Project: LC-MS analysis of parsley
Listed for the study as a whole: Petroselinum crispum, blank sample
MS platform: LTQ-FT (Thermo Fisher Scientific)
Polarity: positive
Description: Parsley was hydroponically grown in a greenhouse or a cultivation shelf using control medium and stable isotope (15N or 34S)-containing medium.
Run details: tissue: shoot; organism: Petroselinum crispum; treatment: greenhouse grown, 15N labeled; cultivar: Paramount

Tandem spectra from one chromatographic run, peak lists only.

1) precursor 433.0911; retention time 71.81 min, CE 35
[271.0484]=100
[415.2230]=39
[217.0683]=20
[414.3504]=12
[345.1362]=8
[389.2458]=6
[387.0409]=5
[324.9866]=5
[397.2072]=4
[416.4215]=4
[223.2660]=4
[385.8869]=3
[196.9737]=3
[319.3575]=3
[423.7593]=3
[379.6511]=3
[391.1917]=3
[343.2923]=3
[401.1819]=2
[372.3376]=2
[396.2143]=2
[242.1405]=2

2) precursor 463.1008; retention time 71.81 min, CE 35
[354.7714]=100
[301.1667]=95
[445.4226]=86
[405.3027]=42
[444.2978]=39
[421.6770]=31
[247.1219]=28
[419.5013]=28
[431.1629]=16
[333.1046]=16
[403.1149]=14
[255.0419]=12
[414.2571]=12
[406.9692]=12
[278.1341]=12
[161.1236]=11
[252.1567]=10
[218.2467]=10
[404.3535]=10
[417.1412]=10
[265.0230]=9
[416.2971]=9

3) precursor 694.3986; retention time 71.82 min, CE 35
[676.4256]=100
[659.0151]=78
[675.6014]=38
[519.0219]=37
[363.0038]=33
[514.5277]=27
[677.1460]=23
[353.3098]=22
[627.7618]=21
[649.5940]=19
[453.7705]=18
[634.5717]=15
[605.6609]=15
[648.3190]=14
[662.4115]=14
[358.7183]=14
[477.5171]=14
[335.2402]=14
[542.3282]=13
[497.6666]=13
[519.9133]=12
[560.1270]=12

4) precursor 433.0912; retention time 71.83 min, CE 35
[271.1412]=100
[415.2744]=40
[217.1076]=27
[324.9537]=16
[416.2888]=12
[414.4962]=11
[396.8193]=7
[387.3510]=6
[410.2357]=6
[317.2458]=5
[355.1727]=5
[301.2869]=5
[391.3951]=4
[186.0743]=4
[153.1008]=4
[243.2683]=3
[314.8996]=3
[219.1327]=3
[342.2317]=3
[326.1056]=3
[367.2431]=3
[417.0075]=3

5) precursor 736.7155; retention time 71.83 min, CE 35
[519.2557]=100
[270.7626]=98
[513.5417]=93
[590.6441]=40
[465.2223]=35
[213.2359]=28
[631.5075]=28
[408.9506]=28
[605.3362]=26
[718.1078]=26
[718.7109]=25
[568.2231]=23
[433.3724]=23
[470.1879]=22
[700.5482]=20
[337.3176]=20
[649.7885]=19
[412.1703]=18
[624.4105]=17
[693.3576]=16
[564.4272]=16
[705.2394]=16

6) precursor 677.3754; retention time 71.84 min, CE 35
[659.2711]=100
[424.1058]=37
[461.1901]=36
[647.3149]=29
[589.2132]=23
[645.1865]=22
[617.2728]=20
[603.2606]=19
[572.3297]=18
[241.0921]=18
[660.9022]=16
[497.4794]=16
[631.5404]=16
[475.3154]=14
[381.2900]=14
[515.5803]=12
[465.3856]=11
[592.4525]=11
[427.2438]=9
[255.1302]=9
[399.4433]=9
[602.4748]=8

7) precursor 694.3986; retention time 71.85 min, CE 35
[677.3735]=100
[635.5831]=45
[381.4514]=34
[483.2280]=33
[649.5808]=32
[493.2087]=32
[315.2615]=29
[505.6931]=28
[480.2179]=28
[533.2657]=28
[636.4276]=26
[637.0942]=25
[488.7208]=25
[340.9123]=24
[562.9277]=24
[651.2692]=22
[353.3745]=22
[377.3109]=21
[571.0719]=21
[600.3437]=21
[379.7083]=21
[295.1334]=20

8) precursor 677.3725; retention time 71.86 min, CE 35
[631.2399]=100
[659.6281]=82
[644.9950]=63
[524.9893]=54
[497.3694]=41
[291.3048]=38
[617.0060]=37
[465.2422]=32
[477.3953]=31
[534.8394]=29
[577.8382]=27
[440.9804]=26
[424.2413]=25
[510.8046]=25
[660.9040]=24
[467.6792]=24
[649.6552]=21
[353.4360]=20
[456.3305]=18
[516.7432]=18
[619.3328]=17
[589.6912]=16

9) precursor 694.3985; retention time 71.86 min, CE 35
[677.2735]=100
[322.8189]=61
[677.9713]=50
[498.4756]=41
[660.3698]=41
[471.3199]=39
[565.3731]=39
[635.2330]=33
[563.0706]=31
[616.4832]=30
[663.1717]=30
[555.5111]=29
[658.5072]=27
[642.1956]=26
[353.9870]=25
[409.1897]=24
[332.9810]=23
[622.1171]=22
[546.9382]=21
[271.2941]=21
[309.1985]=21
[311.0115]=20

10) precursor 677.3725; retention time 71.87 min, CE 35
[661.4254]=100
[660.4847]=43
[655.4077]=27
[519.2963]=27
[659.8065]=22
[625.3642]=20
[477.2318]=20
[623.3806]=20
[505.9103]=18
[323.0952]=17
[476.2947]=16
[281.0810]=14
[516.4982]=14
[645.1525]=14
[544.1470]=13
[349.1964]=13
[449.3605]=13
[384.8891]=12
[614.4208]=11
[267.2297]=11
[634.0535]=11
[532.1813]=10

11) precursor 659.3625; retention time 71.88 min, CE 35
[443.3498]=100
[479.2368]=77
[461.3619]=51
[335.3871]=42
[369.2664]=31
[497.2984]=29
[377.2228]=23
[351.3076]=23
[261.1931]=21
[419.2272]=17
[333.2100]=16
[641.2984]=15
[425.4379]=14
[387.2452]=11
[413.3731]=10
[405.2416]=9
[303.1114]=9
[327.2623]=8
[315.3030]=8
[284.9960]=7
[267.2627]=6
[642.3574]=6

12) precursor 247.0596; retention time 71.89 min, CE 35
[232.0024]=100
[217.0751]=3

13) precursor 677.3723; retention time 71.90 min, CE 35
[659.9661]=100
[660.6813]=73
[514.6705]=58
[619.2471]=42
[645.6531]=40
[342.1867]=40
[481.3949]=34
[586.7150]=29
[625.4351]=27
[491.5748]=27
[668.8489]=25
[590.3188]=25
[432.7419]=23
[378.9326]=22
[591.3884]=20
[593.2812]=20
[237.0110]=19
[281.1991]=19
[425.0050]=19
[575.5045]=16
[343.3995]=16
[395.1787]=15

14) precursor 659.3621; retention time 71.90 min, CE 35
[479.2696]=100
[461.3801]=93
[335.3517]=93
[443.4001]=76
[369.2939]=61
[377.4248]=39
[351.2697]=35
[333.3661]=33
[387.3654]=28
[425.2079]=23
[497.4499]=19
[419.2457]=18
[345.3004]=18
[315.2235]=14
[641.2872]=13
[431.4560]=12
[317.2515]=11
[313.2937]=11
[273.2299]=11
[275.3195]=11
[285.2230]=11
[353.2726]=10

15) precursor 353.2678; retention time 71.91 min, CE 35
[261.1913]=100
[335.2910]=41
[243.1844]=34
[244.8313]=15
[279.1225]=11
[163.1718]=7
[243.9966]=6
[173.0737]=5
[317.3623]=5
[149.1052]=4
[187.1222]=4
[253.0459]=4
[191.1926]=4
[345.1367]=3
[295.0633]=2
[283.1413]=2
[177.1429]=2
[201.1304]=2
[293.2393]=2
[263.2033]=2
[179.0736]=2
[161.0734]=2

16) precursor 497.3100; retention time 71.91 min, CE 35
[335.2514]=100
[479.3093]=58
[443.4423]=31
[461.3838]=25
[261.2943]=18
[351.3083]=18
[243.1454]=15
[405.3408]=13
[387.3018]=12
[369.3046]=12
[437.4034]=11
[333.1639]=11
[363.3677]=10
[327.2683]=9
[317.2995]=7
[183.0124]=7
[419.0077]=7
[323.2979]=7
[251.2457]=6
[431.4168]=6
[277.2531]=6
[325.2020]=6

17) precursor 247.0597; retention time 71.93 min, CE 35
[231.9803]=100
[217.0938]=3

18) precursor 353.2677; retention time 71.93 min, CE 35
[261.2330]=100
[335.2775]=42
[243.2729]=26
[279.2415]=8
[317.3292]=5
[173.1396]=5
[163.0206]=5
[187.0853]=5
[177.0710]=4
[245.1223]=4
[263.3054]=4
[109.0383]=3
[159.1064]=3
[149.0748]=3
[134.9814]=3
[345.2301]=3
[179.1644]=3
[325.1938]=2
[137.0272]=2
[121.1430]=2

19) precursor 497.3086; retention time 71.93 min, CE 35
[335.2761]=100
[479.3372]=68
[443.3423]=39
[461.3503]=34
[261.2023]=23
[369.3643]=20
[351.2552]=17
[405.3659]=13
[243.1306]=12
[175.0744]=10
[377.3630]=10
[173.1582]=8
[267.0252]=8
[387.2519]=8
[425.4076]=8
[213.2685]=8
[199.1363]=8
[159.0004]=7
[273.1647]=7
[241.2425]=7
[388.7088]=7
[277.1436]=7

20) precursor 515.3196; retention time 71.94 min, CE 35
[497.2590]=100
[441.1228]=51
[406.9352]=39
[237.1550]=39
[269.1166]=34
[428.7953]=24
[367.3193]=23
[311.2321]=21
[250.1354]=19
[347.2001]=19
[456.7968]=18
[369.4143]=17
[422.9203]=17
[397.2943]=16
[426.3538]=16
[371.3305]=15
[498.3759]=15
[352.9125]=12
[419.2731]=12
[336.9086]=12
[162.9076]=11
[452.7309]=11

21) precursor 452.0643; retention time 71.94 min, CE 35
[344.1092]=100
[344.7177]=8
[433.2807]=4
[353.1495]=3
[354.4307]=3
[355.8003]=3

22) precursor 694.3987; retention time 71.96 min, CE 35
[615.4801]=100
[358.3325]=68
[534.5768]=27
[678.2330]=12
[679.1035]=10
[660.6281]=8
[598.4789]=8
[317.1254]=6
[277.1423]=6
[592.5475]=6
[672.5856]=5
[485.2754]=4
[564.1374]=4
[650.0173]=4
[487.1439]=4
[313.1477]=3
[661.4932]=3
[424.2581]=3
[278.2828]=2
[305.1375]=2
[529.6217]=2

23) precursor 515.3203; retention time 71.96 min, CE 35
[497.2363]=100
[383.4018]=96
[384.9855]=87
[341.1680]=53
[350.2878]=47
[401.3732]=47
[353.1905]=42
[367.2543]=40
[259.0983]=38
[441.1953]=36
[501.5113]=36
[479.2513]=34
[413.3608]=33
[397.6713]=31
[458.9095]=30
[343.2539]=30
[406.9246]=30
[405.2520]=28
[251.0348]=28
[335.1809]=26
[425.3187]=24
[349.0545]=23

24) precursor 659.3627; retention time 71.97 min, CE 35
[444.4803]=100
[480.3043]=80
[462.2912]=58
[336.3694]=47
[378.3186]=35
[335.3302]=31
[498.1537]=28
[352.2927]=24
[370.2330]=24
[351.2900]=22
[642.5829]=18
[479.2411]=17
[369.2798]=17
[387.9482]=17
[426.2867]=16
[461.4964]=15
[641.8694]=15
[280.2870]=15
[552.4312]=14
[419.9622]=14
[334.3970]=13
[346.3897]=12

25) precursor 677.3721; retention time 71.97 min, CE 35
[271.1516]=100
[661.2463]=73
[617.4105]=27
[463.0878]=26
[419.1495]=22
[545.7758]=21
[635.5211]=20
[421.1578]=19
[387.1244]=19
[646.9929]=17
[645.4640]=16
[480.8289]=16
[523.5084]=15
[365.1315]=15
[522.8891]=14
[465.2120]=12
[619.1661]=12
[533.4847]=12
[285.9856]=11
[284.8163]=11
[240.1792]=11
[453.3764]=10

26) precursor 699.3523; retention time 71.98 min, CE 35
[537.3417]=100
[538.4358]=13
[365.1856]=7
[347.2259]=3
[421.2073]=3

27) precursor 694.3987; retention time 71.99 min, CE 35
[358.3817]=100
[615.3096]=51
[615.9108]=22
[534.4838]=18
[535.1776]=7
[617.4640]=4
[353.9730]=4
[661.2008]=4
[578.3604]=4
[598.6495]=3
[277.0886]=3
[677.4538]=3
[678.6070]=3
[237.8986]=3
[464.0087]=3
[370.7333]=2
[636.1970]=2
[508.6778]=2

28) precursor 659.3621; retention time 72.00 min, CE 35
[444.4221]=100
[480.3078]=84
[336.4183]=57
[462.4080]=57
[335.3585]=52
[498.3049]=51
[370.3530]=40
[426.3458]=29
[443.4195]=27
[642.0983]=26
[479.2448]=24
[420.2913]=21
[378.3713]=21
[497.4069]=20
[351.2601]=19
[352.3200]=16
[461.4081]=16
[244.2760]=13
[342.1570]=12
[331.2930]=11
[304.2600]=10
[316.3919]=10

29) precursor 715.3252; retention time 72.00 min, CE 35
[697.3487]=100
[571.3734]=83
[462.1344]=79
[655.5250]=73
[691.8416]=61
[634.7584]=60
[385.1407]=54
[423.1682]=51
[225.2697]=51
[648.8909]=51
[553.5480]=46
[455.1981]=46
[686.4968]=46
[381.3021]=41
[269.0588]=40
[222.1799]=39
[696.0352]=37
[359.9020]=37
[379.1307]=37
[583.6098]=36
[271.8918]=35
[465.0532]=33

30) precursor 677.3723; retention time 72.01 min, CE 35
[661.1563]=100
[271.0710]=56
[661.8358]=33
[421.1504]=32
[407.1650]=32
[465.1890]=32
[606.8713]=27
[431.4790]=26
[261.0930]=21
[469.0894]=20
[621.4316]=19
[309.0439]=19
[463.4037]=17
[405.1860]=17
[513.4567]=16
[647.1356]=16
[433.2382]=16
[489.1284]=15
[323.3439]=15
[617.6385]=14
[549.3875]=14
[591.0136]=13

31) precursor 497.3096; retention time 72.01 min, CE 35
[336.3632]=100
[480.3257]=56
[444.3137]=39
[462.4306]=36
[352.3566]=22
[370.4203]=20
[378.3652]=14
[244.2177]=13
[406.3588]=11
[147.0281]=11
[315.1934]=10
[390.3077]=10
[328.1176]=10
[420.4884]=9
[262.3119]=7
[316.3408]=6
[388.3374]=6
[364.3416]=6
[363.3194]=6
[160.0367]=6
[450.4165]=5
[292.2664]=5

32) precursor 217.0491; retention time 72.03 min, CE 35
[201.9448]=100
[173.0915]=15

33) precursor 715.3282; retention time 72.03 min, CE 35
[352.3094]=100
[513.3102]=94
[658.1021]=69
[642.6912]=66
[697.5762]=60
[439.3079]=58
[341.3220]=52
[311.3068]=46
[411.1848]=43
[553.3350]=40
[585.1431]=39
[409.3376]=38
[435.1928]=35
[250.2086]=34
[535.4390]=33
[308.2951]=32
[313.1315]=32
[627.3850]=32
[443.1572]=31
[616.5029]=31
[547.5342]=30
[679.6183]=29

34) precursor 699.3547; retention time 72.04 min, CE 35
[537.3450]=100
[538.4200]=14
[365.2010]=7
[421.1469]=4
[347.2314]=3

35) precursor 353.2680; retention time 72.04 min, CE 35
[336.2476]=100
[262.2113]=84
[244.2612]=26
[326.3857]=21
[280.1225]=10
[318.2710]=9
[188.0196]=5
[243.2590]=5
[330.9678]=4
[313.2133]=4
[279.2154]=4
[337.3070]=3
[177.8633]=3
[133.0103]=3
[312.2808]=3
[196.0718]=2
[134.0858]=2
[161.1632]=2
[174.1480]=2

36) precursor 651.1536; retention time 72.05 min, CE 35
[520.1888]=100
[271.0701]=96
[272.1044]=91
[519.1218]=23
[566.0649]=8
[634.5199]=4
[475.0748]=4
[476.3137]=3
[404.3155]=2
[633.4652]=2

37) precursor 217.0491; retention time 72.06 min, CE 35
[201.9613]=100
[172.9791]=12
[189.0509]=3

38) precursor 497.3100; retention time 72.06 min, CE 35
[336.2243]=100
[480.3611]=49
[444.2441]=43
[462.3493]=43
[335.3843]=27
[406.2314]=23
[352.3277]=20
[370.3339]=17
[388.4315]=15
[244.1306]=14
[262.3213]=14
[318.2126]=11
[334.3993]=10
[185.0631]=9
[341.8483]=9
[420.2099]=8
[276.1497]=8
[174.1212]=8
[261.2355]=7
[243.2035]=7
[304.3071]=7
[390.3231]=6

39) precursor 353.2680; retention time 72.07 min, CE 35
[336.3403]=100
[262.2171]=92
[244.2461]=29
[261.2158]=21
[326.3892]=16
[313.2973]=9
[280.3086]=9
[243.2616]=7
[318.2445]=6
[164.1418]=6
[331.0280]=3
[337.1714]=3
[163.1055]=3
[149.1072]=2
[279.2545]=2
[122.9351]=2
[138.1151]=2

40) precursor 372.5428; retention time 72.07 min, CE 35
[354.2353]=100
[355.2319]=75
[216.2184]=18
[313.3300]=13
[337.2970]=11
[344.2254]=10
[309.1006]=9
[341.2603]=9
[225.1567]=9
[345.7638]=9
[336.2289]=8
[133.0178]=8
[267.3289]=8
[272.3069]=7
[329.2847]=7
[327.2887]=7
[296.3000]=7
[280.3332]=6
[326.2285]=6
[238.9540]=6
[268.8336]=5
[281.1204]=5

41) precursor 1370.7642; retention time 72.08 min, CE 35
[1325.9355]=100
[577.5590]=57
[423.7924]=33

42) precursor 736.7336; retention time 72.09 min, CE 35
[271.1224]=100
[649.7927]=47
[606.3217]=47
[599.8829]=46
[718.5883]=39
[465.1111]=36
[513.4494]=33
[570.4656]=28
[619.1481]=26
[338.8673]=22
[677.7169]=22
[417.5013]=21
[272.2314]=19
[683.4301]=18
[542.6448]=17
[223.0619]=17
[719.8561]=17
[563.4288]=17
[643.4290]=17
[442.2837]=17
[355.1393]=16
[605.3707]=15

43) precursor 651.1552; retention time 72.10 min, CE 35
[272.1542]=100
[271.0867]=93
[520.1038]=71
[519.1974]=19
[566.0320]=6
[634.1901]=5
[404.2556]=5
[565.0057]=4
[434.2852]=3
[476.2631]=3
[635.0849]=2
[386.0889]=2
[557.6840]=2
[314.3162]=2

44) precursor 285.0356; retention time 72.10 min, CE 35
[267.2250]=100
[270.0611]=30
[243.1877]=23
[239.0741]=18
[272.7868]=13
[257.1402]=11
[223.0187]=11
[211.1026]=10
[225.2391]=10
[197.0700]=9
[146.9651]=9
[123.1356]=7
[167.0772]=7
[187.1449]=6
[253.0574]=6
[133.0629]=6
[227.2336]=6
[125.1112]=5
[256.1858]=5
[241.1728]=5
[183.2346]=5
[271.1049]=4

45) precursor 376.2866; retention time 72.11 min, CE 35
[358.3603]=100
[267.8894]=49
[330.0529]=35
[340.9673]=28
[359.3231]=24
[345.1027]=20
[326.6949]=17
[299.6833]=16
[316.7298]=16
[340.2267]=14
[319.1193]=11
[218.1443]=10
[265.8396]=10
[320.1787]=10
[255.2223]=9
[226.9656]=9
[113.1469]=8
[153.0744]=8
[157.0812]=7
[134.0980]=6
[151.1347]=6
[259.2138]=6

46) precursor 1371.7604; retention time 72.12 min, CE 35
[1212.3967]=100
[1318.5701]=90
[1188.8325]=88
[1211.5665]=85
[1347.6730]=82
[1261.2555]=72
[769.3362]=65
[1349.5760]=48
[1220.8369]=30
[444.4867]=26
[1168.6779]=23
[979.4685]=23
[1047.3634]=19
[1309.7230]=18
[841.2559]=18
[1233.5994]=17
[1205.2932]=16
[1263.1664]=15
[609.3022]=12
[1261.9474]=9

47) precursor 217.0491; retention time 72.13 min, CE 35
[201.9722]=100
[203.0086]=43
[173.0574]=13
[174.0091]=5
[188.9851]=2
[217.0509]=2

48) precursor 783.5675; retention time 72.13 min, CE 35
[403.2307]=100
[651.2050]=30
[697.2018]=8
[765.3224]=4
[607.1879]=4
[565.2302]=4
[284.0199]=3
[739.1658]=2
[519.0548]=2
[633.1186]=2
[283.1329]=2
[255.1631]=2

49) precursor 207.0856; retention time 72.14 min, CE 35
[188.9943]=100
[178.9885]=38
[151.0091]=37
[176.0759]=31
[133.0672]=25
[146.9798]=14
[164.9810]=14
[128.9400]=13
[177.1099]=11
[145.0157]=10
[174.9384]=10
[192.0601]=9
[163.1310]=8
[109.0244]=8
[161.1311]=7
[89.0216]=6
[148.9410]=6
[110.9565]=4
[121.1297]=4
[171.1376]=4
[190.9552]=4
[118.9410]=3

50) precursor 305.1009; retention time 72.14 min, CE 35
[202.9968]=100
[212.1794]=19
[90.9947]=3
[287.2569]=2

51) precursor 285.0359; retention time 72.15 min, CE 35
[267.1816]=100
[266.3212]=69
[270.1444]=44
[243.2560]=16
[225.1831]=15
[123.0480]=15
[272.7961]=15
[239.1683]=15
[197.1620]=12
[211.1971]=12
[257.2918]=12
[222.9041]=12
[163.0062]=11
[224.1738]=9
[213.0771]=9
[121.0459]=9
[167.0226]=8
[135.0591]=8
[129.0066]=8
[249.2210]=7
[189.1657]=7
[253.1852]=7

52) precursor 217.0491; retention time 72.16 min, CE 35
[201.9850]=100
[202.9973]=69
[173.0214]=13
[174.0030]=9

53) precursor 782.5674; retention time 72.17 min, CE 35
[403.2864]=100
[651.0750]=16
[401.0336]=10
[460.2085]=8
[502.3683]=5
[283.7410]=5
[606.5952]=5
[764.3035]=5
[572.4171]=4
[440.2912]=3
[520.4040]=3
[658.6207]=3
[724.6960]=3
[478.3986]=2
[256.2092]=2
[666.5170]=2
[287.2087]=2
[311.0979]=2
[340.7167]=2
[582.3515]=2
[565.1729]=2
[452.3144]=2

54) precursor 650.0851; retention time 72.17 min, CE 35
[631.2725]=100
[632.2371]=69
[519.4698]=50
[618.1956]=50
[487.3451]=43
[437.2214]=42
[588.2753]=29
[401.2745]=27
[614.2766]=27
[590.3175]=26
[606.5987]=22
[371.7330]=21
[270.8492]=20
[587.2503]=18
[213.0804]=17
[259.1876]=16
[605.2990]=16
[397.2360]=15
[512.0520]=15
[551.1974]=14
[272.0325]=14
[537.1044]=13

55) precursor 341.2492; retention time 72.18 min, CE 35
[323.1937]=100
[305.2292]=3
[135.0942]=3
[123.0067]=2
[121.0065]=2

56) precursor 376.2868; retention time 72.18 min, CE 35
[358.2322]=100
[341.0974]=50
[359.0491]=43
[298.8542]=20
[313.1885]=19
[330.2474]=19
[309.2117]=18
[332.9745]=16
[109.1013]=16
[351.8745]=15
[299.8967]=14
[207.1218]=13
[316.3224]=13
[137.0130]=11
[344.7258]=11
[168.9738]=11
[192.0765]=10
[213.1679]=9
[326.9405]=9
[347.0441]=9
[166.0736]=8
[334.3298]=8

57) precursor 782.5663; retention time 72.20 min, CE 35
[403.2991]=100
[651.2068]=31
[763.9255]=19
[697.2821]=18
[447.9937]=14
[502.3956]=13
[511.2600]=12
[283.0107]=12
[271.1158]=11
[764.8709]=10
[388.7604]=9
[401.3184]=9
[365.0973]=7
[648.4929]=7
[533.5699]=6
[583.6161]=6
[539.3180]=6
[589.9315]=6
[431.4714]=6
[468.3727]=5
[565.1480]=5
[521.1775]=5

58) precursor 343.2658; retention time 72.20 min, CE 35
[325.2028]=100
[236.0768]=4
[307.1732]=3

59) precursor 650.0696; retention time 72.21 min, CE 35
[631.1285]=100
[591.3819]=64
[271.1504]=54
[562.4586]=53
[617.1740]=41
[519.4685]=38
[434.0771]=30
[606.5612]=30
[373.1304]=29
[511.3445]=24
[251.0702]=24
[632.2549]=24
[371.0548]=24
[310.1472]=24
[589.4182]=24
[563.5279]=23
[314.8993]=23
[618.2695]=21
[523.2697]=21
[605.0652]=20
[571.2421]=19
[517.4413]=19

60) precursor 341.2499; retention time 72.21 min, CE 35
[323.2519]=100
[135.1096]=3
[121.0079]=3
[305.2903]=2
[160.9670]=2

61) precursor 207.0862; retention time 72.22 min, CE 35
[189.1016]=100
[151.0646]=64
[133.0451]=29
[128.9611]=27
[176.0719]=23
[179.0345]=22
[145.0600]=21
[146.9889]=20
[89.0273]=14
[161.0328]=10
[177.1150]=10
[110.9538]=9
[165.0171]=8
[192.0040]=8
[163.1221]=7
[175.0910]=6
[190.7775]=5
[149.0897]=5
[109.0784]=3
[123.0818]=3
[107.0592]=2
[87.0270]=2

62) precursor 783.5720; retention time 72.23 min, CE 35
[403.2283]=100
[651.2198]=29
[697.1528]=14
[765.1626]=5
[565.1519]=5
[739.2239]=5
[607.2140]=4
[633.2592]=3
[283.0875]=3
[255.0936]=2
[535.2213]=2
[284.1089]=2

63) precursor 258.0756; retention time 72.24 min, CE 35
[240.0289]=100
[240.9050]=42
[239.0841]=35
[77.0651]=26
[222.1765]=25
[230.2288]=22
[200.0113]=17
[212.1303]=16
[88.0836]=13
[132.0119]=13
[229.0153]=13
[236.9587]=10
[228.0475]=10
[209.2160]=9
[175.9424]=9
[158.1533]=8
[128.9185]=8
[138.0654]=7
[129.9599]=6
[81.0476]=6
[200.9368]=6
[121.1387]=6
